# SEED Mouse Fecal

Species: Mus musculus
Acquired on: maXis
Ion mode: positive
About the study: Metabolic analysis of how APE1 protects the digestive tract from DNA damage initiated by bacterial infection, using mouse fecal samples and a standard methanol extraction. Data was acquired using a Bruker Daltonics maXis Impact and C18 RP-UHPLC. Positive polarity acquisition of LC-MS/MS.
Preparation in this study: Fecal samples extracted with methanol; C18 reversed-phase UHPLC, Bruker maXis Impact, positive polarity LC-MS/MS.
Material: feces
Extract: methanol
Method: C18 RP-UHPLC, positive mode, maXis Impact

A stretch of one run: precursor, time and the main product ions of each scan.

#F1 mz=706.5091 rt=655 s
mass/charge = 380.2570; 389.2628; 409.2822; 438.3028; 447.3113; 467.3265; 496.3462; 505.3501; 525.3679; 621.4405; 679.4807; 686.8261; 687.1606; 706.5077
RelativeIntensity = 1; 1; 1; 1; 1; 2; 2; 1; 1; 2; 2; 2; 1; 100

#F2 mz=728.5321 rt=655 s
mass/charge = 175.1392; 395.2656; 409.2788; 424.2863; 438.3036; 447.3097; 453.3083; 467.3253; 482.3322; 496.3466; 511.3510; 540.3726; 706.1705; 706.5094
RelativeIntensity = 65; 65; 53; 83; 90; 57; 100; 57; 77; 61; 72; 53; 52; 69

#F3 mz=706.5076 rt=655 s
mass/charge = 117.0946; 175.1386; 380.2577; 389.2638; 409.2787; 438.3025; 447.3086; 467.3254; 496.3453; 505.3500; 563.3981; 621.4406; 679.4808; 706.5067
RelativeIntensity = 1; 1; 1; 1; 2; 2; 2; 2; 2; 1; 1; 1; 1; 100

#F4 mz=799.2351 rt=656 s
mass/charge = 99.0839; 117.0958; 461.3053; 490.3267; 548.3717; 799.2344
RelativeIntensity = 1; 1; 1; 1; 1; 100

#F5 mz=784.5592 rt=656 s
mass/charge = 99.0834; 117.0952; 175.1381; 447.3047; 497.3397; 555.3759; 584.4027; 735.5246; 735.8597; 736.1926; 736.5238; 737.5272; 781.5516; 784.5581
RelativeIntensity = 1; 1; 1; 1; 1; 1; 1; 1; 3; 2; 1; 1; 1; 100

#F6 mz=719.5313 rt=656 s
mass/charge = 117.0945; 389.2630; 402.2714; 409.2797; 431.2957; 438.3043; 447.3093; 460.3172; 467.3242; 489.3364; 496.3472; 505.3529; 547.3810; 679.4865
RelativeIntensity = 73; 78; 84; 81; 90; 76; 84; 100; 91; 94; 73; 74; 78; 72

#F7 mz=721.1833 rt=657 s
mass/charge = 409.2808; 431.2954; 447.3075; 460.3157; 467.3254; 489.3369; 496.3477; 505.3537; 679.4837; 718.4935; 718.7474; 718.9972; 719.2486; 721.1826
RelativeIntensity = 1; 1; 1; 1; 1; 1; 1; 1; 1; 1; 2; 1; 1; 100

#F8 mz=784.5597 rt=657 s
mass/charge = 99.0842; 117.0951; 175.1379; 439.2913; 447.3076; 468.3145; 497.3364; 735.5204; 735.8585; 736.1922; 737.5287; 784.5582
RelativeIntensity = 1; 1; 1; 1; 1; 1; 1; 1; 1; 1; 1; 100

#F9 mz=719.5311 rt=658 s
mass/charge = 402.2714; 409.2804; 431.2943; 433.2925; 438.3033; 447.3076; 460.3172; 467.3245; 489.3372; 496.3467; 505.3526; 518.3597; 621.4413; 679.4875
RelativeIntensity = 66; 68; 81; 69; 100; 70; 88; 74; 78; 62; 73; 62; 62; 71

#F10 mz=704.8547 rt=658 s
mass/charge = 117.0942; 380.2583; 389.2642; 409.2819; 438.3034; 438.8040; 447.3077; 467.3239; 496.3468; 505.3538; 525.3680; 563.3974; 621.4395; 679.4832
RelativeIntensity = 66; 70; 87; 98; 96; 59; 100; 100; 89; 73; 69; 67; 76; 99

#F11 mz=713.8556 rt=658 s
mass/charge = 117.0953; 373.2506; 389.2640; 402.2732; 409.2807; 431.2947; 438.3029; 447.3088; 460.3162; 467.3253; 489.3363; 496.3448; 505.3532; 547.3816
RelativeIntensity = 67; 76; 58; 65; 82; 100; 82; 67; 88; 92; 90; 71; 58; 61

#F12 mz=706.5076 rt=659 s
mass/charge = 117.0951; 380.2585; 389.2639; 409.2819; 438.3010; 438.8045; 447.3095; 467.3245; 496.3483; 505.3521; 525.3696; 621.4425; 679.4841; 706.5070
RelativeIntensity = 1; 1; 1; 1; 1; 1; 1; 2; 1; 1; 1; 1; 1; 100

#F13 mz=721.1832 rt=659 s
mass/charge = 402.2734; 409.2804; 431.2941; 438.3046; 447.3074; 467.3246; 489.3381; 518.3597; 607.4159; 685.4607; 718.4982; 718.7486; 718.9976; 721.1832
RelativeIntensity = 1; 1; 1; 1; 1; 1; 1; 1; 1; 1; 1; 1; 1; 100

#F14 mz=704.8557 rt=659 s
mass/charge = 117.0948; 380.2571; 389.2650; 409.2808; 438.3040; 447.3082; 467.3249; 496.3490; 505.3540; 525.3694; 525.8691; 563.3961; 621.4398; 679.4846
RelativeIntensity = 51; 60; 72; 71; 100; 89; 90; 96; 75; 59; 49; 59; 65; 84

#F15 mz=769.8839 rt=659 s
mass/charge = 117.0948; 175.1378; 446.3006; 447.3110; 475.3211; 720.8486; 721.1820; 721.5185; 721.8514; 737.5245; 766.2794; 766.5281; 766.7831; 769.8831
RelativeIntensity = 1; 1; 1; 1; 1; 1; 2; 2; 1; 1; 2; 2; 1; 100

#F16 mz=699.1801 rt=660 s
mass/charge = 380.2600; 389.2650; 409.2798; 438.3033; 447.3086; 467.3243; 496.3468; 505.3535; 525.3687; 679.4846; 696.4825; 696.7315; 696.9838; 697.2365
RelativeIntensity = 51; 62; 75; 100; 62; 88; 70; 40; 51; 37; 67; 90; 85; 49

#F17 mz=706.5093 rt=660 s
mass/charge = 380.2605; 389.2661; 409.2821; 438.3034; 447.3099; 467.3259; 467.8293; 496.3473; 505.3535; 525.3698; 563.3962; 621.4410; 679.4852; 706.5086
RelativeIntensity = 1; 1; 1; 1; 1; 1; 1; 1; 1; 1; 1; 1; 1; 100

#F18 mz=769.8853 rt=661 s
mass/charge = 117.0953; 446.2986; 447.3073; 467.3252; 475.3233; 504.3452; 505.3512; 720.8504; 721.1848; 721.5204; 766.2780; 766.5314; 766.7803; 769.8843
RelativeIntensity = 1; 1; 1; 1; 1; 1; 1; 1; 1; 1; 1; 1; 1; 100

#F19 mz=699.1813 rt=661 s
mass/charge = 380.2600; 389.2654; 409.2814; 438.3033; 438.8058; 447.3098; 467.3255; 467.8271; 496.3477; 505.3523; 525.3696; 696.4825; 696.7335; 696.9840
RelativeIntensity = 69; 62; 100; 97; 45; 77; 100; 38; 79; 49; 53; 65; 94; 71

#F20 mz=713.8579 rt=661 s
mass/charge = 117.0947; 402.2739; 409.2813; 431.2978; 438.3047; 460.3172; 467.3269; 489.3386; 496.3485; 710.9934; 711.2455; 711.4958; 711.7473; 711.8317
RelativeIntensity = 27; 27; 25; 38; 27; 33; 29; 35; 24; 48; 74; 100; 44; 25

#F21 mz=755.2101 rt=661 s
mass/charge = 117.0959; 409.2817; 424.2870; 438.3020; 453.3111; 467.3269; 482.3323; 706.1745; 706.5075; 706.8429; 707.1752; 707.5080; 737.5242; 755.2085
RelativeIntensity = 1; 1; 1; 1; 1; 1; 1; 4; 6; 5; 2; 1; 1; 100

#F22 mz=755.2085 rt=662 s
mass/charge = 117.0951; 175.1389; 409.2801; 447.3126; 453.3115; 467.3228; 482.3321; 496.3454; 511.3566; 706.1728; 706.5103; 706.8419; 707.1745; 755.2082
RelativeIntensity = 1; 1; 1; 1; 1; 1; 1; 1; 1; 3; 4; 3; 1; 100

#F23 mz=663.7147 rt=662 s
mass/charge = 123.0459; 137.0620; 181.0899; 195.1061; 197.0851; 255.1295; 329.1694; 439.2216; 495.2863; 496.2886; 551.3478; 552.3537; 607.4153; 663.7123
RelativeIntensity = 8; 4; 4; 4; 4; 4; 4; 3; 12; 3; 8; 3; 5; 100

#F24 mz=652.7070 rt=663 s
mass/charge = 123.0459; 137.0614; 181.0890; 193.0917; 195.1076; 197.0843; 209.0858; 223.1008; 237.1179; 255.1289; 295.1638; 329.1747; 453.3113; 652.7045
RelativeIntensity = 7; 4; 4; 2; 3; 4; 3; 4; 4; 3; 3; 3; 2; 100

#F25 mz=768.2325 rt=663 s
mass/charge = 389.2659; 446.3011; 467.3242; 475.3236; 504.3437; 505.3521; 533.3668; 679.4863; 720.8486; 721.1833; 764.8762; 765.2096; 766.2798; 766.5297
RelativeIntensity = 67; 89; 68; 96; 88; 71; 72; 69; 86; 99; 100; 82; 98; 71

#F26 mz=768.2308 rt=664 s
mass/charge = 438.3026; 446.3001; 447.3062; 467.3249; 475.3225; 496.3462; 504.3416; 533.3615; 562.3881; 764.5397; 764.8746; 765.2068; 766.2809; 766.5275
RelativeIntensity = 93; 88; 85; 100; 90; 81; 87; 80; 75; 86; 99; 76; 77; 79

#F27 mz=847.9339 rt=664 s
mass/charge = 115.0805; 117.0967; 123.0450; 157.1275; 197.0845; 798.9027; 799.2363; 799.5696; 847.9354
RelativeIntensity = 1; 1; 1; 1; 1; 1; 1; 1; 100

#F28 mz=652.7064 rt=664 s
mass/charge = 123.0454; 137.0617; 181.0900; 193.0893; 195.1072; 197.0843; 209.0853; 211.1023; 237.1202; 255.1274; 295.1622; 329.1700; 381.2001; 652.7060
RelativeIntensity = 5; 4; 5; 3; 3; 5; 4; 3; 4; 3; 3; 3; 3; 100

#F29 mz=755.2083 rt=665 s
mass/charge = 117.0948; 395.2649; 424.2856; 447.3091; 453.3095; 467.3264; 482.3289; 496.3469; 511.3523; 706.1744; 706.5073; 706.8417; 707.1738; 755.2078
RelativeIntensity = 1; 1; 1; 1; 1; 1; 1; 1; 1; 1; 2; 1; 1; 100

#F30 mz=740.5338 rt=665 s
mass/charge = 117.0950; 123.0463; 175.1392; 197.0852; 389.2631; 431.2914; 438.3055; 447.3074; 467.3270; 489.3400; 721.1812; 722.4998; 737.5250; 740.5316
RelativeIntensity = 1; 1; 2; 1; 1; 1; 1; 1; 1; 1; 1; 1; 1; 100

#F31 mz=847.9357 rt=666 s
mass/charge = 99.0848; 117.0958; 157.1267; 197.0858; 233.1842; 389.2616; 447.2949; 454.2994; 505.3416; 541.3698; 563.3874; 679.4595; 847.9346
RelativeIntensity = 1; 1; 1; 1; 1; 1; 1; 1; 1; 1; 1; 1; 100

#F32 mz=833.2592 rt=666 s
mass/charge = 99.0834; 599.4058; 642.4498; 784.2265; 784.5593; 784.8926; 785.2261; 833.2591
RelativeIntensity = 1; 1; 1; 1; 1; 1; 1; 100

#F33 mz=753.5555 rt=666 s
mass/charge = 395.2645; 409.2796; 438.3034; 447.3092; 453.3108; 467.3270; 482.3313; 511.3526; 540.3754; 679.4843; 706.1742; 706.5073; 706.8419; 737.5270
RelativeIntensity = 37; 34; 32; 34; 43; 46; 43; 36; 42; 36; 77; 100; 59; 33

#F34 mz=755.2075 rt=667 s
mass/charge = 175.1391; 395.2659; 409.2801; 424.2875; 438.3053; 447.3098; 453.3080; 467.3263; 482.3290; 511.3535; 706.5101; 706.8439; 737.5310; 755.2078
RelativeIntensity = 1; 1; 1; 1; 1; 1; 1; 1; 1; 1; 1; 1; 1; 100

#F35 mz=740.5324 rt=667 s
mass/charge = 117.0955; 175.1386; 431.2952; 438.3025; 447.3084; 460.3175; 467.3255; 489.3334; 496.3466; 505.3563; 525.3701; 563.3962; 679.4818; 740.5308
RelativeIntensity = 1; 1; 1; 1; 1; 1; 1; 1; 1; 1; 1; 1; 1; 100

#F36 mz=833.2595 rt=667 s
mass/charge = 99.0837; 117.0951; 157.1289; 175.1404; 454.2965; 467.3236; 784.5573; 833.2589
RelativeIntensity = 1; 1; 1; 1; 1; 1; 1; 100

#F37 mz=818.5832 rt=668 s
mass/charge = 99.0834; 117.0943; 175.1374; 461.3107; 475.3221; 482.3306; 504.3435; 769.5492; 769.8835; 770.2238; 770.5502; 818.5831
RelativeIntensity = 1; 1; 1; 1; 1; 1; 1; 2; 3; 2; 1; 100

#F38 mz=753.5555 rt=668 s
mass/charge = 117.0946; 409.2808; 424.2880; 438.3028; 447.3096; 453.3106; 467.3242; 482.3313; 496.3482; 511.3544; 706.1722; 706.5075; 706.8427; 737.5276
RelativeIntensity = 51; 57; 71; 58; 68; 55; 54; 70; 73; 54; 85; 100; 54; 56

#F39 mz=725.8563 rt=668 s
mass/charge = 123.0450; 438.3028; 447.3090; 467.3252; 496.3456; 679.4835; 685.4618; 706.1713; 706.5071; 722.2508; 722.5027; 722.7499; 723.0026; 725.8542
RelativeIntensity = 1; 2; 2; 2; 2; 1; 2; 2; 2; 7; 8; 6; 3; 100

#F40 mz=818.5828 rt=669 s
mass/charge = 99.0837; 432.2849; 438.2996; 548.3763; 769.5439; 769.8785; 770.2150; 770.5498; 818.5826
RelativeIntensity = 1; 1; 1; 1; 1; 1; 1; 1; 100

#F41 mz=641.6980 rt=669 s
mass/charge = 123.0456; 137.0618; 181.0920; 195.1056; 197.0858; 209.0867; 237.1189; 255.1328; 311.1549; 323.1573; 325.1739; 329.1695; 339.1530; 641.6976
RelativeIntensity = 11; 5; 6; 5; 9; 7; 4; 5; 5; 5; 4; 6; 4; 100

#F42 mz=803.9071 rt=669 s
mass/charge = 99.0841; 117.0953; 123.0448; 175.1392; 195.1057; 255.1278; 526.3544; 754.8725; 755.2048; 755.5425; 755.8749; 784.5529; 801.5604; 803.9062
RelativeIntensity = 1; 1; 1; 1; 1; 1; 1; 4; 5; 4; 2; 1; 1; 100

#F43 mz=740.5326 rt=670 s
mass/charge = 117.0954; 389.2643; 402.2716; 409.2810; 431.2937; 438.3024; 460.3182; 467.3255; 489.3399; 496.3474; 518.3612; 679.4865; 737.5282; 740.5320
RelativeIntensity = 1; 1; 1; 1; 1; 1; 1; 1; 1; 1; 1; 1; 1; 100

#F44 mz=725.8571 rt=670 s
mass/charge = 380.2595; 409.2819; 438.3043; 447.3090; 467.3256; 496.3470; 525.3702; 621.4400; 685.4616; 722.2518; 722.5029; 722.7538; 723.0110; 725.8563
RelativeIntensity = 1; 1; 2; 1; 1; 1; 1; 1; 1; 3; 3; 2; 1; 100

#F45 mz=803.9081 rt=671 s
mass/charge = 123.0449; 409.2812; 584.3991; 754.8750; 755.2078; 755.5392; 755.8740; 795.5674; 803.9078
RelativeIntensity = 1; 1; 1; 1; 3; 1; 1; 1; 100

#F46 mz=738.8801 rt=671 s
mass/charge = 389.2665; 402.2737; 431.2939; 438.3030; 447.3080; 460.3177; 467.3222; 489.3382; 496.3457; 518.3602; 621.4417; 679.4854; 736.7631; 737.0111
RelativeIntensity = 71; 90; 86; 100; 79; 87; 74; 80; 84; 85; 63; 64; 85; 74

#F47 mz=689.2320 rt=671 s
mass/charge = 123.0462; 137.0626; 181.0912; 197.0847; 209.0855; 255.1289; 329.1687; 341.1716; 385.1982; 685.4536; 686.4677; 687.4655; 687.6117; 689.2302
RelativeIntensity = 4; 7; 5; 4; 4; 6; 8; 3; 3; 3; 7; 3; 3; 100

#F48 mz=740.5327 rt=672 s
mass/charge = 402.2752; 409.2809; 431.2959; 438.3040; 447.3114; 460.3179; 467.3239; 489.3394; 496.3470; 525.3734; 679.4879; 723.5132; 737.5258; 740.5326
RelativeIntensity = 1; 1; 1; 1; 1; 1; 1; 1; 1; 1; 1; 1; 1; 100

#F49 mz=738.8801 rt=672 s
mass/charge = 117.0957; 389.2630; 402.2735; 409.2814; 431.2930; 438.3052; 460.3173; 467.3247; 489.3388; 518.3622; 547.3822; 679.4878; 736.7648; 737.0122
RelativeIntensity = 62; 59; 66; 68; 62; 69; 82; 64; 100; 63; 62; 59; 80; 68

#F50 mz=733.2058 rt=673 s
mass/charge = 175.1385; 402.2740; 409.2829; 431.2949; 433.2928; 438.3048; 447.3097; 460.3176; 467.3261; 489.3405; 496.3486; 518.3598; 525.3727; 730.8449
RelativeIntensity = 54; 68; 99; 95; 53; 100; 57; 83; 87; 82; 63; 68; 57; 53

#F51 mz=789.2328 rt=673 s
mass/charge = 117.0954; 417.2792; 438.3042; 467.3263; 475.3229; 496.3464; 504.3419; 591.4097; 740.1995; 740.5336; 740.8672; 741.1999; 741.5326; 789.2330
RelativeIntensity = 1; 1; 1; 1; 1; 1; 1; 1; 3; 5; 4; 2; 1; 100

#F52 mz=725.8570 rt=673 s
mass/charge = 380.2601; 389.2645; 409.2820; 438.3033; 447.3104; 467.3258; 496.3473; 525.3698; 563.3956; 621.4430; 679.4841; 722.2524; 722.5030; 725.8566
RelativeIntensity = 1; 1; 1; 1; 1; 1; 1; 1; 1; 1; 1; 1; 1; 100

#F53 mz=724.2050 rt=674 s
mass/charge = 380.2591; 389.2662; 409.2816; 438.3037; 447.3087; 467.3260; 496.3469; 496.8482; 525.3683; 621.4409; 679.4857; 722.0007; 722.2521; 722.5037
RelativeIntensity = 45; 52; 65; 80; 54; 85; 59; 42; 47; 48; 54; 58; 100; 73

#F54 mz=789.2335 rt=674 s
mass/charge = 117.0964; 438.3020; 446.3028; 447.3107; 475.3207; 533.3666; 725.5228; 740.1992; 740.5334; 740.8664; 741.2021; 741.5331; 786.5681; 789.2325
RelativeIntensity = 1; 1; 1; 1; 1; 1; 1; 3; 3; 3; 1; 1; 1; 100

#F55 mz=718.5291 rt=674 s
mass/charge = 117.0949; 351.2391; 380.2593; 389.2661; 409.2811; 438.3032; 447.3081; 467.3258; 467.8291; 496.3466; 505.3536; 525.3705; 554.3919; 679.4868
RelativeIntensity = 37; 37; 64; 62; 97; 100; 56; 90; 47; 81; 46; 77; 44; 35

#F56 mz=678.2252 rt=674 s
mass/charge = 123.0454; 137.0614; 181.0891; 195.1060; 197.0859; 209.0860; 211.1030; 237.1184; 255.1307; 271.1241; 313.1736; 329.1711; 345.1631; 678.2233
RelativeIntensity = 4; 3; 2; 3; 4; 4; 2; 2; 4; 2; 2; 5; 2; 100

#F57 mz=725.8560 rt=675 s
mass/charge = 380.2589; 389.2645; 409.2799; 438.3029; 438.8041; 447.3083; 467.3257; 496.3469; 505.3525; 525.3696; 554.3901; 621.4396; 679.4847; 725.8560
RelativeIntensity = 1; 1; 1; 1; 1; 1; 1; 1; 1; 1; 1; 1; 1; 100

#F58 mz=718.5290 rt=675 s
mass/charge = 117.0952; 380.2576; 389.2646; 409.2802; 438.3026; 438.8068; 447.3084; 467.3252; 467.8273; 496.3466; 505.3521; 525.3682; 554.3912; 679.4821
RelativeIntensity = 39; 53; 38; 72; 100; 38; 52; 84; 36; 68; 36; 55; 37; 36

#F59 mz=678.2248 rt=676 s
mass/charge = 123.0464; 137.0602; 181.0898; 193.0907; 197.0871; 209.0876; 221.1233; 271.1270; 311.1559; 329.1663; 341.1734; 345.1610; 385.1989; 678.2232
RelativeIntensity = 4; 2; 3; 2; 4; 2; 2; 2; 2; 2; 2; 2; 2; 100

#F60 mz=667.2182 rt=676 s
mass/charge = 123.0453; 137.0619; 181.0898; 195.1062; 197.0864; 209.0879; 221.1219; 223.1026; 237.1173; 239.0964; 255.1309; 329.1688; 369.1993; 667.2176
RelativeIntensity = 5; 4; 3; 3; 3; 4; 2; 3; 3; 2; 3; 4; 3; 100

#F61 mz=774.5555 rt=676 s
mass/charge = 123.0468; 175.1390; 395.2652; 424.2874; 482.3300; 725.5249; 725.8570; 726.1924; 726.5223; 726.8597; 737.5269; 771.5604; 771.8904; 774.5555
RelativeIntensity = 1; 1; 1; 1; 1; 6; 9; 6; 3; 1; 1; 1; 1; 100

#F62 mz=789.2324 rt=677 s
mass/charge = 417.2803; 438.3025; 446.3008; 447.3088; 475.3222; 496.3483; 533.3686; 591.4116; 737.5263; 740.1998; 740.5303; 740.8670; 789.2316
RelativeIntensity = 1; 1; 1; 1; 1; 1; 1; 1; 1; 1; 1; 1; 100

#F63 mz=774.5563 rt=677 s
mass/charge = 117.0946; 175.1404; 424.2875; 438.3030; 453.3087; 467.3248; 482.3324; 725.5220; 725.8561; 726.1933; 726.5258; 726.8588; 737.5283; 774.5555
RelativeIntensity = 1; 1; 1; 1; 1; 1; 1; 5; 7; 5; 3; 1; 1; 100

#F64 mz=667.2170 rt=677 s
mass/charge = 123.0459; 137.0623; 179.0774; 181.0897; 195.1083; 197.0859; 209.0855; 211.1007; 223.1038; 271.1219; 295.1649; 329.1688; 665.3497; 667.2164
RelativeIntensity = 5; 4; 2; 4; 2; 4; 2; 3; 2; 2; 2; 3; 3; 100

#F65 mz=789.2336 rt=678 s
mass/charge = 417.2825; 447.3094; 467.3229; 475.3254; 496.3452; 504.3452; 505.3502; 533.3676; 591.4135; 737.5297; 740.2031; 740.5335; 789.2334
RelativeIntensity = 1; 1; 1; 1; 1; 1; 1; 1; 1; 1; 1; 1; 100

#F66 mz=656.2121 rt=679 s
mass/charge = 123.0464; 137.0628; 181.0910; 195.1073; 197.0861; 209.0867; 211.1026; 223.1013; 237.1189; 255.1319; 271.1265; 311.1504; 329.1707; 656.2115
RelativeIntensity = 7; 4; 5; 4; 4; 4; 4; 4; 4; 3; 3; 3; 6; 100

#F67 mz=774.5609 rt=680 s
mass/charge = 117.0952; 424.2900; 438.3057; 447.3095; 453.3110; 467.3277; 482.3338; 496.3476; 511.3563; 725.5258; 725.8594; 726.1927; 726.5328; 774.5605
RelativeIntensity = 1; 1; 1; 1; 1; 1; 1; 1; 1; 2; 3; 2; 1; 100

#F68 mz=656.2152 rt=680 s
mass/charge = 123.0475; 137.0635; 181.0906; 195.1083; 197.0863; 209.0857; 223.1030; 295.1624; 297.1430; 311.1574; 313.1759; 329.1703; 351.1976; 656.2130
RelativeIntensity = 8; 4; 4; 5; 5; 3; 2; 2; 2; 3; 4; 5; 2; 100

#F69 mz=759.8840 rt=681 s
mass/charge = 117.0944; 123.0462; 175.1407; 380.2579; 389.2655; 409.2824; 431.2996; 447.3134; 460.3227; 489.3437; 547.3777; 740.1971; 740.5375; 759.8842
RelativeIntensity = 1; 1; 1; 1; 1; 1; 1; 1; 1; 1; 1; 1; 1; 100

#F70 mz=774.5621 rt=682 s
mass/charge = 395.2680; 424.2893; 438.3084; 453.3134; 467.3289; 482.3346; 511.3560; 540.3795; 569.4027; 725.5258; 725.8615; 726.1971; 726.5280; 774.5615
RelativeIntensity = 1; 1; 1; 1; 1; 1; 1; 1; 1; 1; 2; 1; 1; 100

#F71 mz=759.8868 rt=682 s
mass/charge = 117.0966; 123.0452; 373.2544; 409.2825; 431.2981; 438.3068; 447.3149; 460.3200; 467.3289; 489.3421; 496.3504; 518.3692; 737.5338; 759.8856
RelativeIntensity = 1; 1; 1; 1; 1; 1; 1; 1; 1; 1; 1; 1; 1; 100

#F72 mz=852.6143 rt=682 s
mass/charge = 99.0852; 209.0874; 475.3298; 483.3275; 511.3590; 803.5814; 803.9179; 804.2474; 804.5770; 850.6139; 852.6139
RelativeIntensity = 1; 1; 1; 1; 1; 1; 1; 1; 1; 1; 100

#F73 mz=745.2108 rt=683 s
mass/charge = 117.0967; 380.2642; 409.2852; 438.3059; 438.8076; 467.3273; 496.3498; 505.3572; 725.5224; 725.8619; 726.1973; 726.5273; 737.5350; 745.2100
RelativeIntensity = 1; 2; 2; 1; 1; 2; 2; 1; 4; 4; 3; 1; 1; 100

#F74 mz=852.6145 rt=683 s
mass/charge = 99.0849; 117.0958; 157.1294; 425.2838; 852.6140
RelativeIntensity = 1; 1; 1; 1; 100

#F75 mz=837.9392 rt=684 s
mass/charge = 99.0846; 438.3077; 788.9025; 789.2361; 789.5748; 789.9058; 837.9387
RelativeIntensity = 1; 1; 1; 2; 2; 1; 100

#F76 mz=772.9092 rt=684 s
mass/charge = 395.2668; 409.2849; 424.2906; 438.3090; 467.3305; 482.3367; 511.3575; 525.3743; 540.3811; 725.5279; 725.8640; 726.1936; 737.5383; 769.7911
RelativeIntensity = 53; 66; 60; 72; 57; 70; 83; 57; 50; 65; 100; 75; 57; 59

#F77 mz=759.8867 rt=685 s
mass/charge = 117.0961; 409.2847; 431.3004; 433.2953; 438.3047; 460.3195; 467.3293; 489.3433; 489.8424; 496.3518; 518.3657; 525.3735; 737.5335; 759.8857
RelativeIntensity = 1; 1; 1; 1; 1; 1; 1; 1; 1; 1; 1; 1; 1; 100

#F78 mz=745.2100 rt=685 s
mass/charge = 380.2612; 409.2844; 438.3077; 447.3141; 467.3291; 496.3511; 496.8545; 505.3592; 525.3748; 621.4490; 725.5259; 725.8639; 737.5373; 745.2094
RelativeIntensity = 1; 1; 2; 1; 2; 1; 1; 1; 1; 1; 1; 1; 1; 100

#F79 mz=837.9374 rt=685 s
mass/charge = 117.0957; 157.1284; 490.3351; 519.3560; 548.3794; 577.4010; 606.4282; 788.8973; 789.2375; 789.5675; 837.9371
RelativeIntensity = 1; 1; 1; 1; 1; 1; 1; 1; 1; 1; 100

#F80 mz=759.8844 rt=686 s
mass/charge = 117.0951; 409.2829; 431.2951; 438.3045; 447.3148; 460.3229; 467.3295; 467.8294; 489.3403; 496.3492; 525.3741; 547.3813; 737.5344; 759.8840
RelativeIntensity = 1; 1; 1; 1; 1; 1; 1; 1; 1; 1; 1; 1; 1; 100

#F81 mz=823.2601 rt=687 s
mass/charge = 117.0953; 453.3124; 468.3183; 496.3528; 497.3377; 505.3576; 526.3668; 540.3783; 555.3832; 774.2252; 774.5580; 774.8939; 775.2243; 823.2606
RelativeIntensity = 1; 1; 1; 1; 1; 1; 1; 1; 1; 2; 3; 3; 1; 100

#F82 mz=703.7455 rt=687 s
mass/charge = 123.0461; 137.0629; 181.0893; 195.1064; 197.0873; 209.0870; 237.1198; 255.1304; 267.1317; 329.1682; 341.1720; 385.1985; 700.2361; 703.7442
RelativeIntensity = 6; 3; 4; 3; 5; 3; 3; 6; 3; 5; 3; 4; 3; 100

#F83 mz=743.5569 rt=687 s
mass/charge = 380.2619; 389.2696; 409.2848; 438.3052; 438.8058; 447.3128; 467.3287; 467.8301; 496.3499; 525.3732; 554.3952; 679.4872; 737.5339; 740.5305
RelativeIntensity = 69; 53; 80; 92; 55; 69; 100; 55; 89; 70; 52; 70; 71; 57

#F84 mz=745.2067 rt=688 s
mass/charge = 117.0959; 380.2618; 389.2669; 409.2834; 438.3053; 447.3106; 467.3276; 496.3494; 505.3547; 525.3715; 554.3939; 679.4872; 737.5304; 745.2063
RelativeIntensity = 1; 1; 1; 1; 2; 1; 2; 1; 1; 1; 1; 1; 1; 100

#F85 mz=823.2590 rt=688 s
mass/charge = 409.2804; 410.2684; 438.3054; 467.3225; 497.3429; 526.3604; 774.2265; 774.5533; 774.8890; 823.2579
RelativeIntensity = 1; 1; 1; 1; 1; 1; 1; 1; 1; 100

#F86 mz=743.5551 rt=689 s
mass/charge = 380.2600; 389.2669; 409.2817; 438.3047; 438.8066; 447.3112; 467.3278; 496.3494; 496.8497; 505.3541; 525.3703; 554.3939; 679.4875; 737.5327
RelativeIntensity = 51; 74; 69; 100; 54; 64; 98; 96; 51; 57; 77; 59; 60; 72

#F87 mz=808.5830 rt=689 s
mass/charge = 533.3696; 744.8729; 745.2094; 759.5460; 759.8819; 760.2138; 760.5485; 760.8818; 806.0648; 806.3148; 806.5618; 806.8114; 807.0668; 808.5825
RelativeIntensity = 1; 1; 1; 3; 6; 3; 2; 1; 1; 3; 3; 1; 1; 100

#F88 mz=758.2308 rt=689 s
mass/charge = 117.0948; 380.2604; 402.2728; 409.2815; 431.2955; 438.3052; 460.3195; 467.3286; 489.3417; 496.3494; 518.3650; 525.3688; 554.3924; 737.5273
RelativeIntensity = 66; 68; 76; 71; 85; 91; 85; 62; 100; 70; 81; 72; 70; 82

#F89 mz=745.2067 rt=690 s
mass/charge = 380.2602; 389.2660; 409.2839; 438.3070; 447.3120; 467.3270; 496.3486; 525.3730; 554.3932; 583.4161; 621.4434; 679.4859; 737.5311; 745.2070
RelativeIntensity = 1; 1; 1; 1; 1; 1; 1; 1; 1; 1; 1; 1; 1; 100

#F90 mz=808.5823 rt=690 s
mass/charge = 123.0469; 467.3287; 504.3477; 562.3897; 745.5441; 759.5496; 759.8841; 760.2201; 760.5519; 760.8851; 806.0605; 806.3107; 806.5657; 808.5831
RelativeIntensity = 1; 1; 1; 1; 1; 2; 4; 4; 2; 1; 1; 1; 2; 100

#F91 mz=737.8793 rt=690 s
mass/charge = 117.0949; 175.1399; 380.2607; 389.2660; 409.2828; 438.3043; 438.8076; 447.3126; 467.3267; 467.8296; 496.3487; 496.8523; 525.3717; 554.3925
RelativeIntensity = 49; 40; 61; 49; 82; 95; 41; 51; 100; 41; 80; 38; 54; 50
